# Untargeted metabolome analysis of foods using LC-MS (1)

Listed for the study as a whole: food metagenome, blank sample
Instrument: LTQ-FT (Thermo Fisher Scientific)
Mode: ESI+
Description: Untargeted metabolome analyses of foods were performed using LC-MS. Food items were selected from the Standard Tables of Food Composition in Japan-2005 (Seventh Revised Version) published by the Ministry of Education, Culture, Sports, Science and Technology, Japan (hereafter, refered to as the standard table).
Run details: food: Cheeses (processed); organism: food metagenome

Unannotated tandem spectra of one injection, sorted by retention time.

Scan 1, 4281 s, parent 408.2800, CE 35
160.9587:6 177.1637:4 260.2912:4 293.3021:10 313.2178:4 337.0398:22 344.3688:13 350.7697:7 355.3646:8 364.4505:16 365.0550:11 390.4670:100 391.3254:64 399.8862:15

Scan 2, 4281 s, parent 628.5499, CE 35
355.2813:95 383.4030:95 401.4704:6 412.2808:10 475.0061:24 475.6992:4 495.5081:4 521.6354:5 523.4831:100 551.1248:11 582.2731:4 588.9314:16 593.0566:6 603.5557:7 608.9083:6 610.3119:18 611.2855:26

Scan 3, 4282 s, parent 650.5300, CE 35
184.0473:59 185.0642:6 219.1918:10 247.9721:6 273.3068:7 290.1065:8 304.3171:13 333.0153:5 372.9708:8 473.4360:11 487.6753:16 489.2589:12 499.1072:13 509.4734:85 512.5508:5 520.4628:8 529.2014:12 545.0911:16 565.6262:18 567.8774:8 568.9584:100 570.5110:12 588.5558:12 590.4173:11 591.6689:11 598.3834:8 605.0219:21 606.8780:13 622.4609:11 632.3588:34 633.2160:8

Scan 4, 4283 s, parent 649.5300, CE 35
183.9626:100 465.3979:13 544.1287:15 589.5502:8 613.3156:26 631.7886:12

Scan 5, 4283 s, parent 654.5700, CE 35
338.9260:8 355.3214:55 383.3133:60 409.4696:99 436.3913:7 441.3297:5 459.2096:7 493.7675:18 497.1442:14 521.4153:8 541.5110:22 549.5634:100 604.3854:5 609.5192:8 619.7008:6 626.6746:4 635.0684:19 637.0974:14 637.7155:15

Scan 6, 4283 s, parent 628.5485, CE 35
229.1847:5 355.3466:69 383.3430:30 441.2844:6 475.2007:20 523.4797:100 550.6951:11 570.0244:4 588.9583:6 605.9801:4 610.3434:15

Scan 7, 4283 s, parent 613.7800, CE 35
181.1251:17 424.4305:33 433.4460:14 524.2184:28 573.9782:12 577.0741:27 582.3192:48 586.6209:100 596.2325:22

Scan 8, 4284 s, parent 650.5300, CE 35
184.1292:100 219.0987:21 247.0530:51 248.2390:9 270.2290:9 318.0426:13 326.1672:15 412.0236:14 433.1952:9 453.1774:10 463.1169:18 467.8617:20 475.3094:11 478.9639:13 487.5576:7 489.4731:10 490.1588:13 509.3453:52 515.7425:7 519.9299:25 529.0684:11 530.4534:15 531.4280:7 545.0873:17 548.2057:10 549.8960:10 567.1675:18 568.8813:29 571.4713:20 582.9338:30 596.8704:12 603.4645:21 617.7144:52 631.5701:16 632.4645:34 634.9398:12

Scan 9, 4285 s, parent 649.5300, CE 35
183.9980:100 283.2027:4 455.2474:10 487.3477:83 488.3961:8 531.6547:9 551.4281:5 589.1747:7 606.3936:8 620.6125:6 631.7938:28 640.3305:10

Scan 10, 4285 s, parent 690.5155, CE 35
276.8827:10 480.2805:5 549.4292:100 582.5168:6 594.2704:6 594.8830:9

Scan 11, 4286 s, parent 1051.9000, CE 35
578.4642:12 695.8304:15 734.0795:17 758.1069:28 838.8489:15 849.7682:32 860.8424:36 888.2731:31 895.4722:12 920.1421:80 940.1738:30 977.3079:10 984.5284:100 1025.3199:8 1033.1152:40 1035.6282:13 1036.2444:40 1037.0646:13

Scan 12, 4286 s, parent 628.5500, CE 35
240.8214:8 319.7297:10 355.3090:86 375.2526:15 383.4469:100 386.1462:7 458.5540:25 462.3163:12 475.5695:34 487.4529:6 497.3647:21 523.6014:88 597.3011:34 610.1915:6 611.1564:28

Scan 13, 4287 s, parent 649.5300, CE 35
184.0941:34 487.4115:100 497.8352:11 508.4356:13 561.9363:5 566.4859:4 603.1559:5 612.9564:4 630.5681:14 631.4184:33

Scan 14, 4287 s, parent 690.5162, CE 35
399.4158:5 519.4860:6 549.4361:100 654.6863:4

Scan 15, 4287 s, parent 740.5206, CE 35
450.8193:4 496.3051:6 567.3627:4 595.6691:4 599.5200:7 601.0716:47 601.6964:100 719.8908:4

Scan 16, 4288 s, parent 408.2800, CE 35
139.0802:15 147.1768:7 196.0114:5 196.9929:4 213.2242:7 222.9765:6 230.0109:5 270.2244:7 321.2446:9 327.1370:11 334.2355:8 341.3317:22 342.8540:13 355.1076:5 359.2695:9 372.7727:16 390.3240:100 391.2949:24 399.3075:13

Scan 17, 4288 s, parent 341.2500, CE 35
245.2217:6 323.2750:100

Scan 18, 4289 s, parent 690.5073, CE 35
549.5589:100

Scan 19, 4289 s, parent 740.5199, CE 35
496.0332:5 600.3001:9 601.6015:100

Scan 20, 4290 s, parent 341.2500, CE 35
247.2995:5 299.2782:4 323.2459:100

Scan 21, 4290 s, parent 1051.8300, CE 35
344.3474:14 601.0621:31 621.3364:100 778.6593:24 1033.6108:27

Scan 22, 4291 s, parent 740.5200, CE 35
599.7523:35 600.6223:100

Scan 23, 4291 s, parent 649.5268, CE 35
184.1068:72 184.8499:7 218.8901:16 246.8161:35 296.3428:9 317.9418:38 333.3425:16 377.3713:13 405.6552:6 416.3800:5 451.4753:6 465.0166:9 472.5245:10 488.2517:97 489.4845:40 498.3863:7 501.0286:8 509.5648:100 527.1091:18 534.4211:16 536.2078:11 545.3690:7 564.2450:16 568.7185:92 571.1290:6 582.0131:14 605.5372:43 607.1514:23 614.2198:11 620.1821:8 622.3657:10 632.2256:20 633.2754:22 642.1373:21

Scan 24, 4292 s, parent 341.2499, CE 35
247.2908:5 323.2848:100

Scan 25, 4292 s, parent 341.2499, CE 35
325.2242:100

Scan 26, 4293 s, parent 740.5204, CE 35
599.5190:100

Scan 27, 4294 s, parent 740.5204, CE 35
599.8310:37 600.5679:100

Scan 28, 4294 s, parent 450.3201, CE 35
414.3607:70 432.2775:100

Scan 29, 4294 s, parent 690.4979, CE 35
549.5413:100

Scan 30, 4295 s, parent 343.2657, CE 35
325.2475:100
